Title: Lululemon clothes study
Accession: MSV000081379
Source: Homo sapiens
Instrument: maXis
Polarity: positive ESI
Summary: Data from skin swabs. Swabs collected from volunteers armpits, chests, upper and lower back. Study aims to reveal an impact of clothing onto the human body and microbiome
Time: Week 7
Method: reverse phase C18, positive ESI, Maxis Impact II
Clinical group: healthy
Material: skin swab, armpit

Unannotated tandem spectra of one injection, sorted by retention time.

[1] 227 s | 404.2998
<pre>
404.297, 100%
366.120, 17%
347.163, 24%
289.037, 17%
263.132, 19%
260.127, 18%
254.921, 17%
221.079, 19%
208.139, 19%
194.941, 15%
152.115, 15%
144.065, 14%
121.106, 16%
107.088, 17%
</pre>

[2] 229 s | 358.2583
<pre>
358.259, 100%
356.244, 9%
277.044, 4%
254.114, 4%
215.165, 4%
197.180, 5%
184.073, 3%
179.153, 3%
153.097, 5%
151.146, 14%
144.111, 5%
116.015, 7%
109.101, 4%
95.084, 14%
</pre>

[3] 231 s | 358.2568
<pre>
358.259, 100%
356.234, 7%
347.200, 7%
338.890, 6%
312.381, 6%
210.138, 7%
184.078, 9%
167.145, 8%
151.149, 10%
144.104, 7%
127.111, 6%
95.085, 7%
86.096, 8%
85.037, 7%
</pre>

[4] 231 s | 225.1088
<pre>
225.106, 100%
209.083, 5%
206.980, 12%
164.100, 15%
158.993, 11%
158.962, 12%
134.049, 19%
</pre>

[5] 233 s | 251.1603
<pre>
251.162, 100%
235.203, 18%
234.953, 69%
233.143, 16%
232.147, 11%
223.178, 11%
223.092, 25%
216.912, 16%
211.112, 39%
179.100, 18%
149.129, 19%
148.097, 18%
117.092, 28%
95.087, 29%
</pre>

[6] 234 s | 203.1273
<pre>
203.124, 100%
195.985, 22%
190.886, 17%
185.995, 20%
185.114, 37%
161.089, 24%
125.100, 17%
112.086, 30%
107.081, 19%
97.102, 37%
</pre>

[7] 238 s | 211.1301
<pre>
211.130, 100%
195.136, 7%
193.931, 11%
192.119, 10%
188.966, 13%
177.112, 11%
165.087, 10%
152.969, 12%
151.032, 9%
143.997, 10%
141.011, 8%
136.058, 10%
115.071, 10%
113.065, 13%
</pre>

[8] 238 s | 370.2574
<pre>
370.258, 100%
352.307, 27%
335.180, 29%
253.198, 42%
246.890, 31%
222.118, 30%
210.162, 27%
186.088, 34%
184.070, 26%
181.160, 46%
181.046, 32%
123.117, 29%
117.073, 27%
109.103, 32%
</pre>

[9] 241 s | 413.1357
<pre>
413.136, 28%
411.196, 17%
338.201, 15%
306.139, 15%
283.147, 17%
275.198, 23%
271.204, 18%
263.074, 15%
253.196, 16%
242.144, 17%
214.166, 15%
142.938, 100%
127.075, 16%
123.122, 15%
</pre>

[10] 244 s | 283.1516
<pre>
283.151, 100%
281.169, 18%
281.123, 22%
276.941, 25%
247.886, 17%
247.164, 16%
243.196, 11%
243.174, 17%
237.070, 17%
223.086, 23%
217.074, 17%
211.069, 20%
139.078, 22%
135.119, 20%
</pre>

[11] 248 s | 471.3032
<pre>
471.308, 100%
453.325, 19%
428.163, 16%
365.165, 18%
350.396, 16%
294.091, 15%
277.220, 15%
227.081, 15%
198.046, 15%
184.172, 15%
167.079, 16%
140.078, 16%
123.129, 18%
102.090, 31%
</pre>

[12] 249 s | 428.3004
<pre>
428.302, 100%
413.157, 10%
389.109, 8%
369.187, 8%
285.097, 10%
233.077, 9%
225.185, 10%
207.173, 8%
189.164, 10%
157.110, 8%
145.051, 10%
144.104, 8%
113.059, 10%
99.078, 8%
</pre>

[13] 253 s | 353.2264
<pre>
353.230, 100%
351.218, 38%
351.126, 22%
341.171, 28%
337.185, 28%
291.902, 19%
276.825, 21%
275.177, 23%
255.051, 27%
253.191, 21%
239.129, 23%
211.153, 27%
195.052, 24%
168.102, 26%
</pre>

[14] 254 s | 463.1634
<pre>
446.158, 55%
445.160, 84%
443.143, 35%
430.296, 35%
427.148, 36%
412.281, 100%
365.202, 31%
347.184, 32%
318.219, 31%
311.839, 38%
288.107, 32%
208.962, 31%
190.954, 54%
167.106, 31%
</pre>

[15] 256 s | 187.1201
<pre>
187.120, 100%
163.120, 22%
114.094, 26%
109.102, 27%
</pre>

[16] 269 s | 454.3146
<pre>
454.319, 100%
437.197, 6%
316.818, 7%
286.116, 7%
285.796, 8%
247.087, 6%
215.183, 7%
177.128, 7%
144.105, 6%
127.111, 6%
125.085, 7%
98.975, 6%
93.069, 11%
85.028, 11%
</pre>

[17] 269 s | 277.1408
<pre>
277.141, 100%
257.113, 17%
251.909, 21%
250.952, 15%
233.107, 16%
220.059, 17%
219.051, 13%
219.043, 32%
211.880, 19%
201.047, 71%
180.090, 16%
173.056, 15%
171.069, 26%
133.080, 15%
</pre>

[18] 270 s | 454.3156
<pre>
454.314, 100%
416.068, 16%
415.171, 16%
395.657, 17%
354.932, 16%
341.182, 16%
316.946, 16%
251.189, 19%
202.085, 20%
137.101, 15%
131.083, 17%
125.098, 22%
119.084, 19%
99.084, 16%
</pre>

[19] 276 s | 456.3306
<pre>
456.332, 100%
305.076, 4%
300.188, 5%
267.166, 4%
253.217, 15%
233.171, 4%
233.071, 4%
231.208, 4%
225.891, 6%
145.052, 5%
144.100, 4%
135.117, 5%
97.067, 4%
85.031, 5%
</pre>

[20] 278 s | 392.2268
<pre>
383.200, 19%
381.171, 19%
367.162, 13%
341.160, 13%
333.105, 18%
272.150, 18%
261.137, 13%
236.899, 16%
236.072, 18%
201.064, 16%
173.120, 23%
114.063, 13%
113.058, 100%
99.084, 19%
</pre>

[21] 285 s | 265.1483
<pre>
254.144, 100%
251.152, 26%
247.109, 38%
245.119, 28%
229.989, 28%
217.125, 34%
206.903, 23%
190.125, 45%
179.039, 27%
169.056, 23%
168.043, 31%
159.119, 31%
150.008, 24%
93.071, 22%
</pre>

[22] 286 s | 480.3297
<pre>
480.333, 100%
477.941, 20%
445.300, 19%
421.092, 17%
354.684, 21%
327.192, 17%
259.203, 34%
207.138, 17%
191.126, 18%
157.053, 17%
144.101, 16%
131.039, 17%
121.101, 19%
95.050, 19%
</pre>

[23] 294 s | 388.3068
<pre>
388.306, 100%
368.245, 13%
355.111, 16%
353.177, 13%
349.199, 14%
339.084, 14%
327.678, 11%
277.926, 11%
273.044, 13%
230.143, 11%
219.106, 14%
209.192, 11%
167.155, 12%
99.043, 12%
</pre>

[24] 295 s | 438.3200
<pre>
438.320, 100%
436.306, 12%
399.082, 8%
379.242, 8%
323.144, 7%
277.186, 7%
259.201, 7%
249.148, 7%
241.195, 7%
175.137, 7%
161.132, 7%
145.100, 7%
99.106, 6%
95.083, 7%
</pre>

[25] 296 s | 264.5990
<pre>
253.089, 71%
249.032, 25%
248.102, 28%
244.086, 42%
243.059, 46%
239.058, 36%
221.030, 51%
203.025, 25%
191.030, 30%
161.013, 28%
152.994, 29%
133.065, 100%
125.098, 25%
123.082, 28%
</pre>

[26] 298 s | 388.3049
<pre>
388.303, 100%
385.971, 9%
384.455, 10%
374.732, 9%
371.285, 11%
359.976, 11%
255.156, 9%
245.072, 8%
227.130, 10%
167.142, 9%
145.054, 10%
144.100, 12%
109.102, 9%
85.028, 18%
</pre>

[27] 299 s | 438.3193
<pre>
438.317, 100%
420.829, 24%
407.168, 20%
379.260, 35%
360.362, 24%
303.002, 19%
294.962, 21%
282.024, 20%
253.891, 23%
239.058, 20%
237.122, 29%
179.145, 21%
147.076, 19%
109.064, 23%
</pre>

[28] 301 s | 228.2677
<pre>
228.269, 100%
226.100, 14%
210.161, 11%
183.085, 9%
151.105, 11%
125.096, 14%
112.991, 13%
</pre>

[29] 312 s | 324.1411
<pre>
324.141, 100%
287.137, 14%
283.163, 16%
277.142, 36%
235.124, 15%
206.084, 17%
203.042, 15%
190.026, 14%
179.044, 18%
177.128, 16%
173.038, 13%
155.031, 28%
136.051, 14%
95.091, 24%
</pre>

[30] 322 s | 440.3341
<pre>
440.335, 100%
438.323, 22%
430.226, 16%
413.218, 19%
396.870, 23%
381.230, 14%
369.202, 15%
365.127, 13%
360.703, 16%
356.694, 22%
319.116, 16%
303.149, 17%
270.121, 14%
135.119, 16%
</pre>

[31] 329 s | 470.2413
<pre>
468.288, 27%
461.227, 25%
297.238, 21%
258.231, 32%
257.226, 100%
248.869, 23%
201.163, 22%
199.021, 81%
190.989, 37%
163.148, 26%
141.025, 23%
135.124, 21%
93.070, 22%
81.075, 21%
</pre>

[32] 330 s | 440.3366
<pre>
440.333, 100%
438.319, 16%
438.196, 22%
412.203, 14%
359.143, 16%
355.375, 25%
296.175, 14%
243.215, 21%
234.868, 14%
145.048, 15%
140.064, 15%
138.056, 13%
135.120, 13%
85.029, 14%
</pre>

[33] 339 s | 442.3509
<pre>
442.354, 100%
427.137, 6%
425.205, 6%
399.166, 6%
377.881, 7%
346.370, 8%
327.048, 7%
298.276, 6%
255.176, 5%
161.132, 7%
147.120, 8%
145.051, 11%
111.113, 9%
85.027, 11%
</pre>

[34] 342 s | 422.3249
<pre>
422.324, 100%
411.914, 16%
405.163, 21%
404.174, 14%
403.718, 16%
387.138, 14%
379.135, 13%
362.235, 13%
330.126, 15%
134.079, 15%
123.114, 18%
95.083, 14%
85.029, 22%
83.083, 15%
</pre>

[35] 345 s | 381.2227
<pre>
381.222, 100%
379.200, 28%
379.163, 17%
371.175, 21%
359.140, 22%
343.127, 20%
341.682, 22%
324.683, 17%
317.155, 15%
269.149, 17%
245.072, 17%
187.149, 20%
187.114, 17%
101.075, 20%
</pre>

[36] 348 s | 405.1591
<pre>
405.159, 100%
387.148, 37%
385.119, 26%
369.194, 25%
369.133, 25%
352.865, 28%
287.921, 26%
281.126, 25%
261.107, 25%
248.997, 23%
238.852, 23%
232.135, 25%
181.158, 23%
138.072, 23%
</pre>

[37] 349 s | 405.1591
<pre>
405.165, 100%
387.156, 22%
369.140, 39%
368.223, 38%
367.145, 25%
361.857, 34%
352.090, 26%
351.132, 25%
343.234, 22%
343.149, 20%
275.115, 20%
261.169, 21%
223.101, 24%
99.080, 23%
</pre>

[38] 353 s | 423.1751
<pre>
423.172, 100%
406.159, 51%
405.163, 43%
387.140, 28%
371.133, 28%
369.146, 24%
351.085, 28%
305.051, 27%
288.101, 27%
242.280, 26%
229.198, 24%
162.998, 29%
140.068, 24%
85.024, 27%
</pre>

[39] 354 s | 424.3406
<pre>
424.343, 100%
407.119, 5%
405.162, 21%
389.149, 6%
387.148, 10%
369.150, 6%
322.308, 5%
290.930, 5%
277.004, 7%
266.912, 5%
263.142, 6%
247.106, 10%
246.227, 5%
227.970, 5%
</pre>

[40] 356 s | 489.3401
<pre>
489.338, 100%
487.320, 47%
485.113, 21%
470.354, 21%
469.320, 25%
459.780, 19%
349.308, 18%
342.335, 21%
291.272, 30%
188.140, 17%
185.117, 16%
162.024, 16%
119.082, 17%
117.042, 17%
</pre>

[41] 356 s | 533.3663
<pre>
533.369, 100%
531.408, 15%
531.333, 18%
523.842, 14%
488.796, 13%
486.114, 15%
479.371, 16%
424.787, 15%
362.658, 24%
358.966, 17%
348.869, 24%
347.205, 20%
341.926, 13%
243.119, 23%
</pre>

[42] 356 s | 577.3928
<pre>
577.398, 100%
517.335, 25%
463.464, 30%
450.324, 27%
436.465, 27%
365.233, 26%
355.416, 28%
333.232, 28%
311.812, 22%
310.235, 27%
304.200, 23%
237.019, 25%
143.014, 26%
123.113, 23%
</pre>

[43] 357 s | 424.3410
<pre>
424.342, 100%
421.133, 10%
409.167, 10%
405.158, 26%
387.143, 11%
367.218, 11%
367.112, 11%
351.131, 25%
289.051, 11%
241.144, 11%
199.064, 11%
173.122, 11%
95.085, 10%
85.027, 22%
</pre>

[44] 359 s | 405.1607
<pre>
405.159, 100%
395.703, 41%
369.138, 44%
368.883, 30%
304.168, 36%
296.092, 42%
290.872, 27%
286.187, 27%
278.009, 29%
273.983, 26%
260.982, 26%
222.976, 35%
215.060, 29%
189.042, 30%
</pre>

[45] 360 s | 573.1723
<pre>
573.174, 100%
564.950, 10%
528.326, 14%
516.333, 10%
515.202, 10%
457.288, 10%
431.279, 11%
381.089, 10%
372.249, 12%
330.069, 10%
314.278, 11%
227.130, 13%
206.883, 10%
159.081, 13%
</pre>

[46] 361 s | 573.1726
<pre>
573.172, 100%
571.223, 20%
527.306, 18%
493.004, 18%
487.791, 17%
474.208, 17%
395.130, 22%
391.701, 20%
275.121, 22%
266.064, 16%
233.086, 16%
201.157, 18%
187.111, 19%
173.093, 19%
</pre>

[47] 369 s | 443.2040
<pre>
443.208, 100%
441.234, 12%
433.417, 16%
419.199, 19%
410.825, 16%
370.213, 12%
343.264, 11%
332.208, 11%
268.206, 13%
246.103, 10%
236.994, 10%
142.932, 14%
120.087, 12%
91.049, 11%
</pre>

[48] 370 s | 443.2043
<pre>
443.205, 100%
438.195, 15%
437.185, 24%
424.339, 16%
422.201, 18%
405.165, 13%
403.152, 14%
383.223, 19%
317.223, 13%
204.180, 12%
177.115, 17%
142.945, 14%
117.090, 12%
109.134, 12%
</pre>

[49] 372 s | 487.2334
<pre>
487.231, 100%
485.419, 13%
408.266, 10%
407.273, 11%
385.186, 10%
372.169, 11%
366.306, 10%
339.242, 10%
301.171, 12%
217.150, 14%
213.113, 10%
209.126, 11%
191.139, 10%
177.038, 14%
</pre>

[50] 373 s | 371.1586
<pre>
371.160, 100%
359.161, 26%
355.904, 19%
355.284, 21%
353.215, 28%
341.204, 23%
337.202, 19%
284.267, 22%
283.271, 33%
274.877, 22%
268.261, 19%
261.059, 34%
157.107, 26%
95.085, 39%
</pre>

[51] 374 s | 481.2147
<pre>
481.218, 100%
478.173, 28%
461.148, 28%
412.915, 23%
376.254, 24%
375.239, 50%
363.147, 28%
357.232, 29%
313.207, 23%
279.182, 26%
274.244, 26%
243.162, 25%
231.141, 22%
227.195, 26%
</pre>

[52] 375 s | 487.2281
<pre>
487.232, 100%
471.360, 15%
467.279, 13%
453.363, 14%
412.874, 13%
408.258, 15%
407.332, 24%
385.179, 21%
383.278, 16%
367.271, 17%
344.882, 13%
239.151, 15%
201.005, 16%
191.143, 14%
</pre>

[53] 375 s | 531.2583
<pre>
531.259, 100%
528.340, 9%
528.268, 10%
469.179, 11%
451.300, 9%
446.192, 11%
439.111, 8%
435.255, 11%
433.251, 8%
428.835, 10%
345.296, 12%
203.131, 10%
163.067, 8%
105.035, 11%
</pre>

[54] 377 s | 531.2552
<pre>
531.256, 100%
529.304, 20%
512.354, 17%
509.137, 19%
491.754, 17%
411.310, 24%
404.479, 19%
395.217, 15%
355.172, 18%
319.162, 15%
297.334, 17%
263.155, 15%
240.227, 16%
185.130, 19%
</pre>

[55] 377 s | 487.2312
<pre>
487.236, 100%
485.308, 21%
482.012, 20%
453.350, 18%
408.346, 20%
407.336, 26%
383.211, 18%
339.914, 20%
330.170, 19%
217.036, 22%
156.948, 25%
133.086, 32%
111.115, 19%
97.108, 20%
</pre>

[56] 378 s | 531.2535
<pre>
531.258, 100%
529.324, 12%
467.218, 17%
451.365, 16%
451.305, 13%
446.460, 24%
411.309, 18%
388.241, 13%
333.185, 14%
239.122, 13%
204.074, 15%
193.113, 15%
189.083, 12%
186.102, 12%
</pre>

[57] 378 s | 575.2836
<pre>
575.282, 100%
573.331, 11%
563.040, 8%
557.882, 9%
552.650, 9%
504.264, 10%
495.360, 9%
495.318, 15%
456.339, 8%
455.339, 12%
439.327, 9%
437.157, 9%
337.115, 8%
246.146, 9%
</pre>

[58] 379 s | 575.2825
<pre>
575.281, 100%
573.379, 17%
573.330, 25%
496.396, 12%
495.151, 13%
455.333, 18%
400.261, 16%
386.892, 11%
349.177, 10%
325.907, 12%
291.198, 12%
279.229, 11%
265.094, 10%
189.112, 11%
</pre>

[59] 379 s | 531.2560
<pre>
531.259, 100%
511.323, 17%
507.502, 20%
436.331, 17%
420.679, 24%
404.479, 17%
350.872, 17%
323.274, 20%
320.291, 17%
319.870, 19%
319.190, 17%
227.120, 20%
189.157, 21%
89.063, 22%
</pre>

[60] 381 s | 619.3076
<pre>
619.312, 100%
617.372, 11%
617.298, 12%
603.301, 10%
540.369, 10%
515.348, 11%
500.373, 13%
499.360, 19%
494.465, 9%
413.991, 9%
361.289, 9%
316.216, 9%
237.819, 12%
121.069, 15%
</pre>

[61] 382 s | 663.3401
<pre>
663.334, 100%
661.427, 16%
544.382, 19%
543.379, 36%
517.325, 14%
462.246, 11%
395.209, 13%
391.169, 12%
351.186, 12%
330.884, 10%
288.151, 11%
197.110, 12%
178.123, 10%
89.057, 11%
</pre>

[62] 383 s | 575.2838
<pre>
575.282, 100%
527.168, 22%
471.325, 19%
357.133, 25%
337.166, 20%
309.103, 20%
293.173, 20%
273.107, 19%
221.945, 20%
221.074, 20%
217.091, 21%
195.125, 21%
189.129, 19%
121.060, 22%
</pre>

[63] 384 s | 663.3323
<pre>
663.335, 100%
614.054, 11%
587.323, 11%
583.459, 11%
583.410, 11%
563.413, 12%
419.168, 12%
414.857, 10%
389.162, 10%
384.439, 11%
365.140, 11%
340.096, 10%
293.158, 10%
188.103, 13%
</pre>

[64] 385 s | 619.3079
<pre>
619.304, 100%
611.398, 29%
563.398, 23%
499.360, 54%
431.295, 29%
391.220, 21%
347.237, 24%
291.093, 22%
289.064, 21%
265.203, 24%
262.222, 22%
229.143, 21%
133.082, 30%
113.044, 26%
</pre>

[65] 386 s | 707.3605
<pre>
707.354, 100%
705.857, 17%
705.429, 20%
687.420, 17%
655.208, 20%
588.403, 30%
587.413, 31%
540.646, 16%
518.385, 17%
485.353, 16%
396.183, 18%
387.275, 18%
361.235, 20%
261.104, 25%
</pre>

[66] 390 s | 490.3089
<pre>
490.312, 100%
466.199, 18%
464.876, 20%
419.806, 18%
395.246, 27%
316.727, 17%
298.170, 20%
275.277, 17%
263.104, 17%
181.985, 14%
179.130, 15%
133.088, 16%
117.099, 14%
89.058, 19%
</pre>

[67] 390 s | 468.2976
<pre>
468.300, 100%
466.285, 23%
457.298, 16%
363.770, 17%
309.976, 23%
254.156, 19%
251.077, 26%
233.068, 21%
221.139, 16%
167.102, 18%
147.071, 19%
133.086, 39%
130.051, 15%
129.063, 16%
</pre>

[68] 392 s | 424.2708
<pre>
424.273, 100%
421.769, 30%
411.156, 13%
389.148, 13%
324.324, 20%
315.120, 14%
286.168, 17%
281.180, 14%
239.155, 15%
210.958, 15%
174.938, 14%
133.091, 17%
129.072, 15%
85.100, 13%
</pre>

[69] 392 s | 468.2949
<pre>
468.297, 100%
466.348, 32%
466.299, 45%
451.363, 32%
423.331, 24%
283.159, 29%
251.149, 24%
219.119, 24%
194.953, 25%
189.116, 27%
133.088, 26%
133.069, 31%
115.964, 22%
98.104, 26%
</pre>

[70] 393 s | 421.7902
<pre>
420.272, 100%
420.190, 62%
413.789, 58%
407.422, 62%
399.247, 64%
397.704, 60%
389.844, 68%
249.111, 62%
239.150, 57%
217.104, 72%
188.107, 68%
163.024, 70%
111.117, 68%
107.069, 57%
</pre>

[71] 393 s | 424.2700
<pre>
424.275, 100%
422.270, 52%
421.768, 34%
407.173, 74%
385.014, 43%
366.139, 33%
353.216, 36%
276.150, 40%
259.248, 33%
164.078, 29%
133.079, 37%
130.047, 39%
124.992, 35%
81.032, 34%
</pre>

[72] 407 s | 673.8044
<pre>
673.808, 100%
643.275, 24%
623.341, 37%
622.344, 42%
575.408, 39%
506.821, 22%
487.300, 22%
429.206, 21%
349.230, 22%
338.110, 27%
278.202, 21%
215.089, 22%
209.155, 21%
195.055, 21%
</pre>

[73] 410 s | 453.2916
<pre>
453.292, 100%
451.313, 32%
451.191, 27%
450.804, 42%
442.303, 31%
434.203, 31%
398.171, 25%
313.191, 26%
291.902, 27%
283.183, 31%
217.126, 26%
191.183, 25%
117.092, 28%
107.086, 32%
</pre>

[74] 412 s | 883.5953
<pre>
883.589, 100%
880.054, 21%
864.474, 23%
564.104, 26%
530.172, 22%
525.264, 20%
522.807, 20%
518.181, 22%
472.129, 31%
427.209, 25%
413.156, 21%
355.284, 21%
339.873, 20%
92.053, 28%
</pre>

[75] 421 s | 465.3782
<pre>
403.286, 82%
377.334, 72%
375.843, 64%
315.225, 66%
297.076, 62%
275.197, 64%
271.244, 60%
251.170, 60%
242.091, 58%
225.050, 60%
195.125, 58%
177.114, 100%
107.059, 60%
97.102, 76%
</pre>

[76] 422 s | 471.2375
<pre>
471.235, 100%
469.255, 16%
442.236, 12%
400.782, 13%
391.341, 14%
389.292, 13%
367.286, 13%
352.283, 14%
325.213, 11%
254.212, 15%
198.090, 14%
195.024, 19%
165.125, 12%
95.089, 15%
</pre>

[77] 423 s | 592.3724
<pre>
592.381, 100%
590.592, 18%
589.891, 23%
589.386, 30%
581.779, 17%
573.327, 15%
443.226, 19%
421.243, 18%
330.743, 18%
245.050, 15%
141.164, 15%
133.108, 23%
133.082, 21%
113.057, 18%
</pre>

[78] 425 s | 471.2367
<pre>
471.237, 100%
454.347, 21%
421.219, 18%
413.173, 21%
392.350, 28%
391.346, 57%
369.041, 20%
351.291, 24%
273.163, 22%
233.068, 24%
217.159, 17%
168.089, 17%
168.040, 32%
89.059, 26%
</pre>

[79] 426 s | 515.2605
<pre>
515.262, 100%
513.343, 21%
482.325, 21%
459.272, 16%
417.235, 20%
309.182, 17%
295.688, 17%
286.282, 19%
241.244, 27%
219.118, 16%
189.100, 18%
177.113, 25%
89.063, 22%
85.105, 16%
</pre>

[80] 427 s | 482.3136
<pre>
482.315, 100%
471.824, 11%
471.324, 26%
421.242, 12%
411.208, 10%
352.266, 13%
327.207, 9%
306.814, 9%
289.218, 8%
257.139, 14%
207.095, 9%
199.123, 11%
177.120, 13%
118.092, 10%
</pre>

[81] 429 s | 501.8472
<pre>
499.251, 86%
463.246, 86%
433.740, 100%
421.170, 77%
401.310, 83%
354.700, 63%
336.874, 74%
289.153, 66%
257.044, 100%
235.149, 69%
221.131, 57%
219.853, 57%
177.110, 83%
129.056, 97%
</pre>

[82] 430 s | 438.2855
<pre>
438.289, 100%
436.286, 5%
427.286, 5%
414.300, 6%
391.174, 5%
330.186, 6%
219.124, 4%
173.080, 6%
155.182, 6%
141.172, 4%
133.085, 14%
113.059, 5%
112.123, 6%
89.062, 5%
</pre>

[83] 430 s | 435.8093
<pre>
352.890, 37%
333.192, 38%
308.222, 38%
304.200, 38%
283.169, 45%
276.938, 43%
239.153, 44%
221.136, 47%
189.130, 37%
133.087, 100%
127.152, 42%
93.069, 37%
89.059, 67%
85.101, 36%
</pre>

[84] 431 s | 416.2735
<pre>
416.273, 100%
414.765, 14%
414.323, 16%
414.271, 16%
413.764, 11%
369.251, 10%
359.233, 11%
328.209, 10%
276.150, 10%
221.139, 10%
188.104, 16%
177.115, 10%
97.104, 12%
89.061, 12%
</pre>

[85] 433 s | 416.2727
<pre>
416.277, 100%
414.490, 22%
413.757, 20%
405.787, 22%
396.422, 21%
369.275, 19%
331.218, 16%
307.691, 24%
307.184, 22%
259.191, 22%
205.077, 21%
188.104, 24%
136.065, 18%
133.083, 19%
</pre>

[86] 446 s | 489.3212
<pre>
489.321, 100%
486.817, 13%
486.311, 10%
478.324, 19%
475.289, 9%
373.708, 8%
326.285, 9%
304.086, 10%
259.126, 11%
177.109, 20%
135.089, 10%
133.090, 17%
117.092, 15%
89.060, 9%
</pre>

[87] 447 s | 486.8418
<pre>
481.266, 82%
478.327, 87%
463.246, 51%
377.215, 84%
376.199, 50%
373.215, 49%
356.088, 50%
267.196, 47%
202.167, 50%
188.098, 100%
177.114, 60%
133.084, 47%
117.072, 57%
89.061, 82%
</pre>

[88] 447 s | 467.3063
<pre>
467.310, 100%
464.802, 11%
456.340, 12%
421.255, 11%
401.314, 11%
375.195, 10%
351.216, 12%
340.707, 10%
289.177, 10%
269.149, 12%
177.110, 25%
144.080, 11%
133.085, 12%
89.060, 10%
</pre>

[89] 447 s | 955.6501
<pre>
955.650, 100%
952.678, 9%
903.455, 5%
824.545, 5%
817.947, 4%
705.911, 5%
689.489, 5%
553.095, 5%
486.262, 6%
467.804, 7%
423.228, 5%
399.182, 7%
266.834, 5%
238.957, 5%
</pre>

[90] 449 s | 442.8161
<pre>
441.223, 71%
437.243, 59%
437.201, 61%
434.306, 100%
377.194, 76%
361.327, 57%
353.219, 57%
329.183, 80%
291.219, 57%
289.163, 57%
221.142, 59%
141.164, 65%
118.092, 57%
89.059, 88%
</pre>

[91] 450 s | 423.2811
<pre>
423.286, 100%
421.274, 18%
351.127, 13%
284.811, 19%
284.093, 15%
255.017, 17%
210.113, 20%
203.148, 14%
199.025, 13%
198.079, 13%
177.118, 23%
133.087, 17%
133.069, 15%
89.061, 16%
</pre>
